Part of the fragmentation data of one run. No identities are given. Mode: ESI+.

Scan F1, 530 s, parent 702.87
Ion m/z = 83.71; 127.11; 141.26; 158.96; 159.97; 226.95; 228.99; 265.14; 279.07; 305.19; 362.93; 384.33; 501.41; 598.64; 599.51; 654.43; 666.45; 677.10; 689.94; 699.62; 700.46; 702.84
intensity = 102; 110; 120; 698; 104; 1000; 127; 112; 110; 137; 143; 110; 102; 108; 112; 133; 116; 118; 106; 100; 104; 98

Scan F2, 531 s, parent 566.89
Ion m/z = 82.73; 90.98; 125.13; 136.55; 158.96; 158.99; 162.94; 216.93; 222.25; 226.95; 227.95; 230.96; 231.92; 238.07; 249.19; 359.14; 373.22; 420.85; 545.41; 563.43; 564.38; 566.69
intensity = 150; 124; 121; 136; 919; 145; 214; 136; 145; 1000; 185; 127; 121; 139; 136; 124; 121; 147; 171; 130; 214; 145

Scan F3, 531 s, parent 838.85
Ion m/z = 56.35; 107.96; 127.20; 131.36; 150.10; 158.96; 176.02; 181.41; 184.88; 226.95; 227.95; 228.95; 230.93; 292.23; 362.93; 364.93; 398.86; 430.92; 430.95; 566.91; 658.91; 838.60
intensity = 84; 97; 97; 109; 102; 211; 109; 104; 84; 1000; 136; 115; 97; 90; 292; 113; 88; 177; 100; 90; 91; 111

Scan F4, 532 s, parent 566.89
Ion m/z = 49.78; 123.08; 158.96; 162.94; 176.62; 223.75; 226.95; 230.92; 236.37; 245.13; 252.27; 298.92; 330.90; 350.37; 357.13; 385.18; 434.90; 505.34; 507.28; 511.45; 563.37; 564.45
intensity = 188; 177; 632; 152; 170; 159; 1000; 260; 148; 152; 181; 152; 188; 173; 181; 170; 152; 152; 162; 152; 256; 199

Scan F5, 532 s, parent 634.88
Ion m/z = 45.51; 122.68; 124.95; 158.96; 212.29; 226.95; 233.08; 253.14; 257.81; 276.44; 294.94; 301.21; 339.19; 362.93; 544.46; 548.36; 549.44; 631.49; 632.92; 634.92; 635.10; 635.18
intensity = 129; 136; 139; 745; 189; 1000; 161; 151; 186; 136; 129; 129; 139; 132; 145; 142; 129; 142; 151; 136; 192; 142

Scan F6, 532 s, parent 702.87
Ion m/z = 104.49; 148.18; 158.96; 159.97; 180.68; 184.90; 203.06; 226.95; 227.97; 294.96; 342.77; 362.92; 399.21; 486.39; 520.82; 532.46; 554.38; 567.21; 662.41; 677.95; 685.94; 700.96
intensity = 96; 86; 752; 90; 92; 98; 98; 1000; 100; 98; 98; 160; 94; 90; 94; 86; 98; 98; 109; 98; 107; 102

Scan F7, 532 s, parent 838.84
Ion m/z = 105.22; 119.20; 147.11; 158.96; 176.97; 193.09; 193.95; 214.10; 226.95; 227.96; 233.07; 294.94; 357.16; 362.93; 430.92; 439.14; 511.40; 539.93; 569.43; 779.49; 815.25; 816.87
intensity = 103; 103; 99; 372; 99; 101; 95; 99; 1000; 130; 120; 151; 105; 301; 353; 107; 103; 97; 118; 103; 95; 126

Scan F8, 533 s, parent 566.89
Ion m/z = 46.03; 90.98; 107.37; 135.01; 156.96; 158.96; 181.12; 197.09; 226.95; 227.00; 227.96; 230.93; 232.92; 282.27; 303.20; 305.14; 429.34; 437.28; 480.81; 524.32; 563.37; 567.25
intensity = 97; 97; 119; 114; 90; 1000; 90; 88; 543; 97; 200; 97; 88; 116; 90; 110; 90; 114; 97; 86; 185; 88

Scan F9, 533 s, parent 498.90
Ion m/z = 90.98; 156.98; 158.96; 162.94; 182.05; 184.89; 222.90; 226.95; 230.93; 243.29; 298.92; 303.19; 371.15; 428.32; 431.20; 459.81; 466.84; 479.26; 495.94; 496.26; 496.82; 497.32
intensity = 157; 152; 1000; 188; 184; 197; 242; 341; 152; 202; 144; 184; 157; 188; 148; 166; 273; 179; 193; 179; 166; 220

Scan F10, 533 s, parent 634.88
Ion m/z = 50.38; 68.99; 90.99; 127.33; 155.07; 158.96; 196.39; 226.95; 227.95; 231.10; 235.11; 301.71; 362.92; 492.29; 501.45; 532.48; 567.12; 572.52; 575.36; 582.68; 600.39; 615.05
intensity = 249; 209; 173; 189; 217; 723; 249; 1000; 309; 181; 193; 177; 189; 177; 193; 177; 273; 229; 193; 241; 189; 297

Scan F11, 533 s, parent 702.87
Ion m/z = 47.68; 123.38; 147.70; 156.79; 158.91; 158.96; 188.35; 195.92; 226.95; 228.97; 263.13; 266.11; 279.16; 291.16; 362.93; 475.39; 495.41; 526.83; 568.85; 593.05; 658.44; 669.44
intensity = 124; 145; 129; 132; 124; 966; 140; 127; 1000; 119; 137; 156; 121; 116; 338; 121; 174; 174; 124; 158; 132; 121

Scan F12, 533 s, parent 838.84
Ion m/z = 57.36; 98.11; 150.02; 158.96; 158.99; 170.92; 200.73; 204.46; 223.10; 226.95; 230.93; 236.67; 237.13; 362.92; 430.91; 504.89; 601.46; 649.09; 727.70; 818.21; 835.51; 838.72
intensity = 59; 88; 63; 217; 63; 71; 71; 81; 60; 1000; 67; 72; 62; 190; 187; 63; 67; 62; 60; 75; 82; 81

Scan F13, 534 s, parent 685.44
Ion m/z = 135.00; 226.95; 240.11; 271.00; 280.03; 289.13; 297.66; 335.09; 366.25; 389.11; 404.27; 415.27; 438.30; 443.36; 512.34; 552.79; 656.94; 683.44; 683.63; 685.43; 685.56; 685.61
intensity = 321; 375; 283; 299; 293; 337; 293; 261; 261; 272; 266; 266; 364; 326; 245; 245; 255; 332; 565; 1000; 620; 293

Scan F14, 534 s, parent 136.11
Ion m/z = 69.80; 74.79; 95.59; 96.08; 106.07; 107.07; 109.80; 120.08; 121.09; 122.08; 123.08
intensity = 276; 419; 305; 486; 514; 409; 448; 324; 1000; 476; 419

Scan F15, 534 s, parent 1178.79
Ion m/z = 158.96; 169.10; 226.95; 276.10; 300.99; 306.16; 313.02; 329.26; 352.71; 362.93; 404.90; 431.93; 479.01; 566.90; 635.90; 635.94; 664.38; 683.73; 706.87; 770.84; 796.78; 1178.87
intensity = 395; 142; 1000; 184; 136; 142; 175; 142; 172; 343; 162; 142; 155; 563; 139; 146; 149; 159; 142; 149; 142; 139

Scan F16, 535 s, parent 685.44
Ion m/z = 78.29; 84.53; 226.96; 242.92; 247.15; 329.24; 334.88; 388.84; 395.88; 415.24; 493.28; 571.45; 623.58; 639.50; 659.82; 667.42; 682.45; 683.41; 683.65; 683.79; 685.43; 685.54
intensity = 240; 244; 271; 226; 244; 213; 240; 217; 226; 217; 213; 208; 213; 285; 244; 240; 204; 271; 461; 249; 1000; 326

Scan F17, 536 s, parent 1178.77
Ion m/z = 50.76; 51.09; 158.96; 174.94; 197.00; 226.95; 303.50; 327.04; 362.92; 403.30; 428.90; 430.92; 431.90; 469.40; 475.03; 498.90; 509.39; 615.77; 719.87; 752.57; 842.77; 1176.12
intensity = 129; 127; 362; 127; 124; 1000; 137; 119; 351; 129; 119; 306; 150; 142; 145; 156; 121; 116; 124; 145; 124; 116

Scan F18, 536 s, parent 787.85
Ion m/z = 176.98; 201.95; 226.95; 242.92; 243.94; 257.08; 291.20; 362.93; 372.48; 379.91; 417.26; 495.79; 608.25; 675.32; 743.49; 762.21; 784.03; 785.51; 785.58; 785.64; 785.85; 787.66
intensity = 338; 318; 1000; 430; 351; 305; 292; 292; 298; 344; 311; 344; 324; 292; 292; 384; 338; 609; 364; 444; 344; 324

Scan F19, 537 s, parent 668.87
Ion m/z = 111.88; 122.91; 162.07; 216.39; 226.95; 227.95; 235.16; 294.94; 311.31; 329.21; 376.88; 385.18; 406.89; 502.86; 570.34; 609.50; 611.08; 624.11; 643.08; 653.67; 665.72; 666.79
intensity = 405; 365; 460; 365; 1000; 373; 357; 707; 389; 357; 365; 357; 468; 571; 444; 381; 373; 365; 373; 365; 524; 413

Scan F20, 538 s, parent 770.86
Ion m/z = 66.16; 158.97; 159.00; 210.08; 211.99; 226.95; 284.25; 362.93; 362.96; 413.20; 420.83; 465.20; 542.06; 685.65; 712.63; 739.23; 740.27; 745.74; 770.52; 770.59; 770.86; 771.09
intensity = 93; 400; 117; 99; 79; 1000; 90; 185; 106; 88; 81; 86; 92; 81; 92; 86; 88; 81; 83; 90; 84; 81

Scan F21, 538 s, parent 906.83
Ion m/z = 56.72; 120.13; 135.00; 150.97; 158.96; 226.95; 230.93; 231.10; 277.18; 362.93; 363.93; 367.89; 382.79; 389.26; 410.96; 430.91; 434.88; 507.27; 529.84; 632.82; 759.38; 881.62
intensity = 111; 113; 187; 135; 486; 1000; 119; 132; 174; 710; 150; 119; 113; 137; 116; 211; 158; 140; 127; 132; 113; 119

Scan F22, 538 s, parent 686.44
Ion m/z = 123.09; 179.13; 207.96; 209.51; 299.08; 328.29; 359.02; 366.90; 424.77; 578.80; 632.42; 640.75; 642.52; 650.93; 669.79; 683.45; 684.45; 684.62; 686.22; 686.44; 686.56; 686.77
intensity = 300; 271; 259; 282; 265; 271; 312; 259; 276; 406; 288; 276; 329; 359; 377; 271; 447; 530; 265; 1000; 323; 329

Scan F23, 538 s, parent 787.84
Ion m/z = 81.83; 98.92; 132.86; 155.11; 158.96; 226.95; 237.13; 242.93; 292.10; 307.23; 328.23; 362.92; 375.30; 461.42; 559.44; 720.46; 742.77; 754.04; 756.51; 764.98; 765.52; 788.03
intensity = 270; 303; 309; 332; 787; 1000; 298; 478; 264; 354; 270; 405; 253; 281; 275; 416; 253; 298; 270; 275; 320; 270

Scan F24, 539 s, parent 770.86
Ion m/z = 62.76; 154.26; 158.96; 193.19; 203.51; 215.92; 226.95; 294.94; 330.24; 330.96; 347.29; 353.29; 362.93; 430.91; 459.97; 500.49; 533.42; 574.88; 595.52; 736.00; 767.48; 770.52
intensity = 64; 65; 334; 74; 64; 58; 1000; 97; 64; 66; 69; 60; 146; 169; 61; 83; 61; 66; 61; 67; 65; 81

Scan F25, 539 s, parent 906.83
Ion m/z = 144.17; 158.96; 167.03; 197.42; 207.14; 226.95; 227.96; 294.94; 329.23; 351.14; 362.93; 388.19; 401.39; 420.89; 430.91; 498.90; 770.81; 776.90; 809.11; 822.10; 875.57; 903.13
intensity = 68; 203; 64; 95; 68; 1000; 151; 111; 114; 64; 197; 64; 74; 67; 154; 68; 67; 87; 73; 65; 76; 65

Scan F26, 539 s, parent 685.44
Ion m/z = 122.10; 136.11; 158.96; 230.92; 249.18; 277.19; 315.00; 329.24; 329.32; 341.02; 354.35; 379.94; 459.34; 579.12; 601.48; 628.64; 663.42; 683.62; 683.63; 685.43; 685.64; 685.68
intensity = 208; 193; 172; 164; 172; 172; 161; 248; 193; 175; 157; 157; 161; 157; 179; 186; 193; 186; 186; 1000; 190; 157

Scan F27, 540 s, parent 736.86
Ion m/z = 70.33; 142.94; 157.61; 158.97; 228.96; 302.87; 362.93; 397.21; 420.88; 430.92; 469.36; 487.30; 491.33; 591.37; 593.37; 603.46; 687.65; 699.98; 716.85; 733.60; 736.50; 736.54
intensity = 378; 392; 331; 683; 324; 406; 318; 324; 351; 311; 297; 324; 297; 311; 365; 297; 318; 344; 338; 338; 1000; 324

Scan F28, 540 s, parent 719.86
Ion m/z = 107.96; 110.57; 158.96; 170.04; 188.61; 206.32; 226.95; 245.94; 328.20; 329.26; 331.22; 375.18; 379.10; 404.33; 405.81; 453.87; 467.85; 503.41; 585.55; 654.45; 656.41; 717.55
intensity = 294; 281; 346; 333; 333; 261; 1000; 314; 288; 386; 274; 281; 288; 366; 274; 281; 307; 268; 340; 281; 294; 320

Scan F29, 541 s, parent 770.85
Ion m/z = 68.83; 123.07; 126.94; 139.08; 158.96; 208.88; 211.07; 226.87; 226.95; 228.95; 265.17; 270.99; 313.20; 357.15; 389.30; 453.24; 498.94; 547.82; 721.38; 755.82; 769.02; 770.54
intensity = 78; 76; 75; 94; 430; 71; 76; 91; 1000; 83; 78; 81; 80; 89; 73; 93; 86; 78; 123; 80; 71; 76

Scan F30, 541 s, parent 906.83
Ion m/z = 67.67; 132.98; 158.96; 226.95; 227.97; 278.19; 283.26; 294.94; 329.24; 357.28; 362.56; 362.93; 373.41; 407.93; 428.34; 430.92; 498.90; 498.96; 631.38; 837.53; 858.26; 904.57
intensity = 89; 89; 414; 1000; 97; 89; 131; 240; 178; 97; 103; 465; 91; 123; 89; 275; 115; 93; 89; 117; 107; 89

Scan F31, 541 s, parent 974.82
Ion m/z = 133.07; 157.69; 205.01; 226.86; 226.95; 317.92; 325.85; 329.24; 355.11; 362.92; 398.61; 428.41; 430.91; 432.92; 485.25; 498.89; 566.84; 566.89; 570.44; 608.90; 623.54; 660.13
intensity = 128; 98; 92; 86; 1000; 86; 103; 118; 96; 211; 103; 100; 374; 105; 88; 135; 92; 186; 86; 103; 88; 96

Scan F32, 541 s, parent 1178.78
Ion m/z = 64.24; 79.95; 143.38; 226.95; 291.17; 302.92; 329.23; 362.93; 368.45; 398.74; 430.91; 465.22; 498.90; 499.89; 566.90; 603.98; 626.94; 636.90; 696.81; 702.86; 814.40; 863.84
intensity = 205; 161; 158; 1000; 174; 148; 164; 148; 188; 161; 366; 282; 215; 218; 440; 151; 178; 158; 164; 228; 158; 151

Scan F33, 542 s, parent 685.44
Ion m/z = 158.96; 195.10; 239.09; 244.17; 244.92; 285.00; 298.92; 329.24; 352.83; 648.45; 666.79; 683.12; 683.44; 683.54; 683.62; 683.72; 683.77; 685.43; 685.59; 685.59; 685.61; 685.63
intensity = 214; 205; 214; 241; 210; 223; 312; 254; 201; 277; 254; 205; 281; 228; 415; 232; 250; 1000; 379; 322; 286; 348

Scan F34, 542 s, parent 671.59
Ion m/z = 128.62; 132.77; 153.06; 226.95; 256.78; 264.09; 288.21; 298.91; 329.24; 330.25; 443.25; 506.87; 629.37; 637.41; 668.11; 668.46; 669.46; 669.53; 669.62; 669.92; 671.40; 671.59
intensity = 260; 260; 275; 635; 280; 300; 235; 455; 1000; 265; 380; 240; 425; 260; 270; 290; 240; 490; 485; 245; 340; 540

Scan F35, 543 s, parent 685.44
Ion m/z = 158.99; 175.04; 200.99; 267.02; 301.20; 329.24; 329.28; 346.93; 397.22; 397.30; 499.43; 499.48; 568.27; 663.47; 682.78; 683.52; 683.60; 683.93; 685.43; 685.56; 685.63; 685.64
intensity = 141; 146; 132; 138; 135; 239; 146; 135; 146; 155; 138; 141; 135; 135; 256; 146; 160; 135; 1000; 284; 202; 183

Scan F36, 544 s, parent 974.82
Ion m/z = 66.16; 93.86; 145.74; 158.96; 160.97; 163.74; 226.95; 226.99; 255.37; 294.95; 309.13; 329.24; 362.93; 397.23; 430.91; 430.97; 465.21; 469.18; 498.90; 512.35; 592.26; 972.65
intensity = 158; 168; 210; 320; 196; 158; 1000; 182; 155; 230; 182; 460; 433; 155; 574; 158; 155; 172; 237; 158; 165; 186

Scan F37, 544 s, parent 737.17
Ion m/z = 90.98; 137.13; 139.08; 158.96; 174.94; 212.03; 226.95; 329.24; 329.30; 330.24; 378.26; 397.23; 398.97; 465.20; 481.05; 525.44; 596.00; 615.09; 658.76; 716.80; 735.47; 737.49
intensity = 259; 264; 292; 713; 270; 264; 528; 1000; 343; 275; 332; 388; 275; 405; 309; 354; 264; 281; 360; 264; 275; 348

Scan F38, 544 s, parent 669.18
Ion m/z = 78.55; 189.10; 226.95; 242.27; 282.66; 311.29; 329.24; 351.22; 418.24; 461.95; 465.21; 465.26; 578.36; 584.37; 615.74; 644.11; 648.09; 667.56; 668.82; 669.45; 669.49; 669.56
intensity = 228; 219; 952; 215; 211; 307; 1000; 224; 246; 206; 382; 268; 202; 263; 215; 228; 228; 268; 206; 342; 211; 320

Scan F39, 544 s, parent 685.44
Ion m/z = 52.50; 158.96; 191.01; 203.12; 226.95; 230.92; 364.14; 421.33; 502.39; 519.32; 583.68; 640.42; 651.44; 663.13; 665.70; 667.44; 683.44; 683.49; 683.55; 685.43; 685.55; 685.71
intensity = 172; 294; 176; 201; 409; 197; 179; 211; 186; 201; 194; 168; 208; 172; 168; 194; 283; 262; 211; 1000; 172; 176

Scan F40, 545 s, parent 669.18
Ion m/z = 125.48; 207.13; 226.95; 242.53; 329.24; 330.23; 330.26; 359.03; 362.93; 385.19; 397.23; 465.21; 515.29; 541.35; 570.05; 645.11; 655.43; 656.96; 667.13; 667.43; 669.42; 669.58
intensity = 352; 345; 1000; 407; 793; 407; 441; 421; 435; 400; 648; 407; 345; 379; 441; 421; 345; 407; 345; 565; 669; 345

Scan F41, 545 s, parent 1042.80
Ion m/z = 137.40; 158.96; 176.88; 202.30; 207.32; 213.41; 226.95; 231.66; 294.94; 330.24; 362.93; 379.91; 385.20; 397.24; 430.91; 465.22; 481.21; 498.90; 566.96; 706.86; 798.68; 954.11
intensity = 102; 212; 110; 93; 106; 100; 1000; 108; 163; 93; 417; 102; 93; 146; 337; 97; 112; 157; 97; 95; 108; 110

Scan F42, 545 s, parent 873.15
Ion m/z = 135.00; 158.96; 171.11; 189.09; 209.07; 226.95; 230.92; 239.23; 329.24; 329.29; 330.25; 362.92; 448.90; 465.21; 465.22; 466.22; 473.43; 502.86; 512.78; 524.86; 708.48; 809.75
intensity = 237; 505; 283; 242; 289; 629; 294; 227; 1000; 299; 433; 752; 227; 557; 412; 423; 227; 345; 237; 304; 232; 283

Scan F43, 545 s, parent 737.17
Ion m/z = 132.99; 142.32; 158.96; 159.96; 226.95; 227.97; 277.54; 329.24; 330.25; 373.21; 375.15; 398.23; 428.40; 465.21; 465.30; 497.29; 610.78; 713.50; 715.50; 719.18; 735.48; 736.83
intensity = 161; 219; 428; 158; 1000; 161; 154; 750; 209; 175; 161; 247; 158; 205; 151; 161; 158; 182; 182; 182; 199; 154

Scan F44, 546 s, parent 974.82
Ion m/z = 135.00; 152.53; 158.96; 158.99; 200.95; 226.95; 230.93; 231.64; 268.97; 270.97; 294.94; 298.91; 329.24; 362.93; 364.92; 366.92; 430.91; 430.96; 434.90; 446.88; 498.89; 567.89
intensity = 62; 58; 233; 87; 65; 1000; 60; 74; 65; 58; 142; 58; 173; 278; 64; 63; 215; 82; 64; 62; 112; 70

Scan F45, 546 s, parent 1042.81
Ion m/z = 49.19; 132.99; 142.57; 158.96; 189.85; 226.95; 227.95; 330.25; 362.92; 363.99; 364.93; 397.24; 420.86; 428.89; 430.91; 465.22; 498.90; 566.88; 728.99; 782.23; 796.72; 859.54
intensity = 92; 85; 110; 120; 85; 1000; 182; 97; 246; 92; 127; 130; 90; 92; 416; 171; 252; 120; 108; 90; 88; 99

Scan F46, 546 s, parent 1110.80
Ion m/z = 47.52; 135.88; 153.09; 216.03; 226.95; 246.97; 287.00; 294.93; 294.98; 311.14; 362.92; 385.18; 430.91; 465.22; 481.21; 498.89; 614.81; 634.88; 704.85; 738.73; 816.59; 839.82
intensity = 131; 198; 136; 136; 1000; 134; 128; 214; 178; 134; 526; 206; 376; 167; 131; 237; 134; 214; 131; 142; 131; 161

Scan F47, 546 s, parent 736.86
Ion m/z = 60.88; 66.34; 92.94; 106.95; 120.98; 158.96; 226.95; 227.96; 228.03; 263.91; 315.92; 329.24; 330.24; 330.28; 343.17; 362.93; 366.89; 430.91; 431.39; 465.24; 466.22; 517.43
intensity = 309; 184; 175; 212; 194; 1000; 894; 240; 198; 194; 235; 470; 184; 203; 189; 286; 244; 180; 180; 194; 180; 244

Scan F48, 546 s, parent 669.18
Ion m/z = 158.96; 226.95; 276.18; 283.26; 298.90; 329.24; 359.19; 362.95; 367.89; 384.19; 457.39; 584.55; 601.53; 621.37; 628.73; 648.78; 662.49; 665.43; 667.45; 668.81; 669.45; 669.57
intensity = 183; 1000; 115; 183; 113; 296; 118; 118; 133; 138; 110; 123; 110; 163; 138; 128; 118; 180; 113; 153; 251; 145

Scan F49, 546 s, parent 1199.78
Ion m/z = 134.81; 158.96; 173.34; 226.95; 279.57; 305.00; 329.23; 330.23; 340.16; 362.21; 364.92; 430.91; 453.17; 515.89; 553.13; 658.48; 759.00; 859.73; 873.69; 1199.77; 1199.89; 1200.14
intensity = 200; 209; 214; 1000; 270; 237; 321; 233; 242; 209; 195; 405; 265; 209; 242; 195; 209; 195; 293; 493; 256; 209

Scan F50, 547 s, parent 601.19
Ion m/z = 72.65; 97.67; 138.34; 153.05; 158.96; 171.04; 181.09; 207.14; 226.95; 261.09; 261.92; 329.24; 330.24; 365.23; 397.22; 460.22; 473.39; 513.44; 531.45; 546.34; 599.52; 601.53
intensity = 221; 206; 236; 226; 488; 221; 216; 226; 1000; 236; 226; 307; 221; 261; 266; 241; 246; 367; 216; 236; 281; 216

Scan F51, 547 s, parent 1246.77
Ion m/z = 119.27; 158.96; 164.12; 202.98; 216.92; 226.74; 226.95; 227.95; 330.13; 362.92; 378.76; 385.21; 430.91; 498.89; 566.89; 567.27; 567.89; 685.43; 702.88; 900.26; 908.90; 1243.57
intensity = 118; 148; 113; 129; 118; 115; 1000; 118; 125; 395; 120; 111; 278; 169; 301; 148; 108; 115; 146; 118; 111; 122

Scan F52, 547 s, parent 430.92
Ion m/z = 45.24; 74.47; 90.98; 157.48; 158.96; 159.97; 161.01; 165.14; 166.20; 175.03; 206.17; 226.95; 227.96; 293.13; 311.28; 311.30; 312.28; 317.20; 344.26; 373.23; 429.27; 431.28
intensity = 188; 133; 291; 194; 1000; 249; 176; 121; 151; 188; 315; 915; 358; 218; 236; 267; 121; 218; 200; 230; 194; 260

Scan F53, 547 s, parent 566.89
Ion m/z = 46.63; 51.17; 58.59; 61.55; 90.98; 121.07; 121.40; 123.31; 129.59; 156.36; 158.96; 162.94; 226.95; 227.96; 228.95; 298.90; 298.94; 410.84; 430.10; 437.97; 564.35; 565.35
intensity = 136; 133; 122; 125; 114; 114; 120; 158; 114; 152; 1000; 117; 932; 217; 120; 122; 182; 125; 120; 128; 136; 125

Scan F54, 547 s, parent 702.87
Ion m/z = 70.73; 82.16; 100.15; 109.92; 121.10; 123.34; 135.00; 140.87; 158.96; 226.89; 226.95; 227.96; 247.19; 294.95; 298.92; 362.93; 430.92; 564.37; 573.46; 641.60; 670.45; 688.23
intensity = 48; 39; 50; 43; 47; 41; 47; 45; 305; 42; 1000; 71; 46; 116; 58; 77; 51; 39; 41; 51; 60; 39

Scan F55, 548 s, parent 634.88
Ion m/z = 54.52; 59.95; 61.97; 122.97; 150.67; 156.93; 158.96; 159.98; 216.06; 226.95; 227.95; 228.95; 263.13; 372.17; 434.95; 483.37; 598.93; 599.41; 610.08; 631.54; 632.35; 632.85
intensity = 44; 45; 45; 53; 52; 47; 240; 45; 55; 1000; 107; 48; 44; 45; 48; 60; 45; 58; 50; 69; 52; 48

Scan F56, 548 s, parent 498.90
Ion m/z = 62.56; 64.15; 90.79; 146.46; 149.05; 155.35; 156.95; 158.54; 158.96; 159.97; 160.97; 162.94; 164.95; 192.74; 213.12; 226.95; 230.92; 274.03; 298.92; 431.26; 435.26; 496.32
intensity = 157; 111; 157; 125; 98; 103; 98; 125; 1000; 135; 122; 108; 98; 133; 119; 312; 295; 106; 119; 133; 103; 108

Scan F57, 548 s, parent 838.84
Ion m/z = 51.88; 62.74; 106.95; 110.81; 147.09; 158.96; 169.01; 196.96; 200.94; 224.59; 226.95; 227.96; 229.23; 235.76; 286.99; 287.97; 294.94; 362.92; 430.91; 482.21; 661.30; 802.52
intensity = 51; 50; 55; 51; 46; 269; 50; 60; 46; 45; 1000; 46; 50; 51; 66; 49; 83; 228; 225; 46; 49; 50

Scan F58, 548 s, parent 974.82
Ion m/z = 45.64; 47.82; 71.26; 78.50; 114.75; 115.08; 158.96; 226.95; 227.96; 286.99; 294.93; 298.03; 338.92; 362.92; 366.90; 430.91; 431.91; 498.89; 566.90; 634.88; 691.39; 940.14
intensity = 83; 88; 94; 80; 73; 77; 188; 1000; 139; 94; 238; 105; 81; 682; 78; 473; 85; 99; 142; 78; 73; 86

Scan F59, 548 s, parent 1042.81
Ion m/z = 50.90; 90.98; 98.26; 117.49; 125.66; 148.45; 158.96; 189.58; 226.95; 294.93; 312.95; 347.39; 352.91; 362.93; 430.91; 447.09; 498.90; 499.91; 566.89; 660.86; 685.41; 1002.79
intensity = 102; 93; 95; 104; 88; 104; 385; 108; 1000; 134; 91; 95; 104; 333; 382; 86; 266; 102; 84; 101; 160; 86

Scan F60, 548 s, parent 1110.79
Ion m/z = 135.71; 158.96; 176.98; 226.95; 294.94; 362.93; 366.90; 429.90; 430.91; 451.66; 453.16; 463.22; 498.90; 499.90; 524.84; 566.89; 567.45; 670.27; 702.86; 798.83; 1023.66; 1107.29
intensity = 101; 228; 103; 1000; 217; 335; 107; 103; 595; 98; 105; 101; 258; 118; 103; 208; 107; 116; 171; 98; 101; 112

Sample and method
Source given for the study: Actinomyces
Acquired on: maXis
Study: ICBG Stuffs Upload
Tags: proteomics
